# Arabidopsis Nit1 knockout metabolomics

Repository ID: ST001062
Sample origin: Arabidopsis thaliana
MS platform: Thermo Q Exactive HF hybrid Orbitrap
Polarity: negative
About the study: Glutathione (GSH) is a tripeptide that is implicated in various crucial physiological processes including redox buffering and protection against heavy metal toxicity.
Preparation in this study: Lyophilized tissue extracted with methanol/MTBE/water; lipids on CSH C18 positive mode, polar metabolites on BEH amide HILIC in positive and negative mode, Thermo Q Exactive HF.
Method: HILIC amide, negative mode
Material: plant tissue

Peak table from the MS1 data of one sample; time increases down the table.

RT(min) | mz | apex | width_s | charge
6.15 | 306.0766 | 2.2e5 | 2 | -
6.16 | 124.9829 | 2.7e5 | 3 | -
6.16 | 195.0505 | 2.4e5 | 18 | -
6.17 | 500.1569 | 7.7e5 | 5 | 1
6.17 | 373.1505 | 3.9e5 | 6 | -
6.18 | 72.9914 | 3.8e5 | 2 | -
6.20 | 523.1481 | 6.2e5 | 2 | 1
6.20 | 179.0554 | 5.7e5 | 20 | -
6.20 | 89.0232 | 6.2e5 | 8 | -
6.20 | 236.0562 | 2.9e5 | 7 | 1
6.21 | 217.0351 | 1.4e6 | 3 | 1
6.22 | 100.9324 | 1.1e6 | 5 | -
6.22 | 357.1195 | 6.7e5 | 2 | 1
6.22 | 436.0414 | 3.0e5 | 2 | 1
6.22 | 401.0990 | 2.3e5 | 4 | 1
6.23 | 151.0391 | 4.1e5 | 3 | -
6.24 | 338.0886 | 2.7e6 | 3 | 1
6.24 | 678.1689 | 2.3e6 | 3 | -
6.24 | 401.0842 | 1.6e6 | 3 | 1
6.24 | 384.0941 | 6.4e5 | 3 | 1
6.24 | 195.0292 | 3.0e5 | 3 | -
6.24 | 374.0650 | 2.3e5 | 3 | -
6.24 | 132.8668 | 4.7e5 | 7 | -
6.24 | 215.0324 | 3.3e5 | 18 | -
6.25 | 283.1036 | 2.2e6 | 4 | 1
6.25 | 100.0028 | 4.2e5 | 6 | -
6.26 | 145.0133 | 2.8e5 | 29 | -
6.27 | 675.1067 | 3.1e5 | 3 | 1
6.27 | 329.1106 | 2.2e5 | 2 | -
6.28 | 535.1465 | 2.8e6 | 3 | 1
6.28 | 85.0282 | 3.2e5 | 3 | -
6.28 | 365.1242 | 2.3e5 | 3 | 1
6.30 | 133.0496 | 7.4e5 | 12 | -
6.30 | 111.0076 | 6.9e5 | 13 | -
6.30 | 309.0620 | 6.6e5 | 4 | 1
6.30 | 193.0500 | 4.3e5 | 4 | 1
6.30 | 112.9845 | 4.0e5 | 13 | -
6.31 | 129.0183 | 1.6e6 | 3 | -
6.31 | 349.0416 | 8.0e5 | 2 | 1
6.31 | 424.0504 | 7.2e5 | 26 | -
6.31 | 506.1199 | 6.7e5 | 2 | 1
6.31 | 112.9865 | 5.2e5 | 16 | -
6.31 | 134.8936 | 2.9e5 | 10 | -
6.32 | 391.0999 | 7.5e5 | 2 | 1
6.32 | 374.1096 | 6.8e5 | 3 | 1
6.32 | 668.1848 | 3.4e5 | 3 | 1
6.32 | 166.0502 | 3.0e5 | 3 | -
6.32 | 364.0810 | 2.2e5 | 3 | 1
6.33 | 361.1145 | 2.4e5 | 2 | 1
6.34 | 808.2328 | 8.1e5 | 3 | 1
6.35 | 531.1473 | 2.3e6 | 3 | 1
6.35 | 514.1571 | 2.2e6 | 2 | 1
6.35 | 468.1514 | 9.7e5 | 2 | 1
6.35 | 504.1286 | 8.0e5 | 2 | 1
6.35 | 101.0232 | 2.5e5 | 2 | -
6.37 | 214.8796 | 8.9e5 | 13 | -
6.37 | 241.8989 | 8.6e5 | 3 | -
6.37 | 175.0241 | 6.5e5 | 5 | 1
6.37 | 243.8992 | 3.4e5 | 4 | -
6.37 | 139.9835 | 3.0e5 | 3 | -
6.37 | 216.8764 | 2.7e5 | 13 | -
6.37 | 427.1978 | 2.5e5 | 2 | -
6.37 | 63.5035 | 2.1e5 | 30 | -
6.38 | 236.0047 | 2.5e6 | 30 | -
6.38 | 116.9274 | 4.8e5 | 3 | -
6.38 | 617.2628 | 4.6e5 | 4 | 1
6.38 | 132.8668 | 4.4e5 | 3 | -
6.39 | 112.9872 | 3.9e5 | 4 | -
6.41 | 568.1177 | 1.4e6 | 6 | 1
6.41 | 116.9274 | 4.6e5 | 2 | -
6.41 | 142.0248 | 2.3e5 | 6 | -
6.42 | 185.0310 | 6.7e5 | 6 | 1
6.42 | 291.0335 | 4.0e5 | 6 | -
6.42 | 335.1352 | 2.3e5 | 3 | -
6.43 | 330.0469 | 3.4e6 | 12 | 1
6.44 | 323.1350 | 1.1e6 | 3 | 1
6.44 | 100.9325 | 8.2e5 | 3 | -
6.44 | 384.1151 | 6.2e5 | 2 | 1
6.44 | 100.0028 | 4.8e5 | 8 | -
6.44 | 132.8668 | 4.4e5 | 4 | -
6.44 | 500.1568 | 2.9e5 | 2 | 1
6.44 | 277.1294 | 2.4e5 | 3 | -
6.44 | 351.1200 | 2.3e5 | 3 | 1
6.45 | 144.0292 | 1.2e6 | 3 | 1
6.45 | 336.0576 | 5.5e5 | 3 | 1
6.48 | 116.9274 | 4.5e5 | 8 | -
6.49 | 419.0924 | 2.8e5 | 2 | 1
6.49 | 101.0232 | 2.5e5 | 5 | -
6.49 | 242.0154 | 2.2e5 | 30 | -
6.50 | 133.0496 | 9.1e5 | 12 | -
6.50 | 112.9852 | 4.0e5 | 7 | 1
6.50 | 264.0879 | 2.7e5 | 3 | 1
6.51 | 369.0829 | 6.0e5 | 3 | 1
6.51 | 252.1468 | 2.4e5 | 2 | -
6.51 | 357.1406 | 2.2e5 | 3 | 1
6.52 | 134.8942 | 2.1e5 | 2 | -
6.53 | 146.9650 | 1.3e6 | 11 | -
6.53 | 161.0447 | 8.6e5 | 15 | -
6.53 | 182.0313 | 3.7e5 | 5 | 1
6.53 | 404.0695 | 2.9e5 | 3 | -
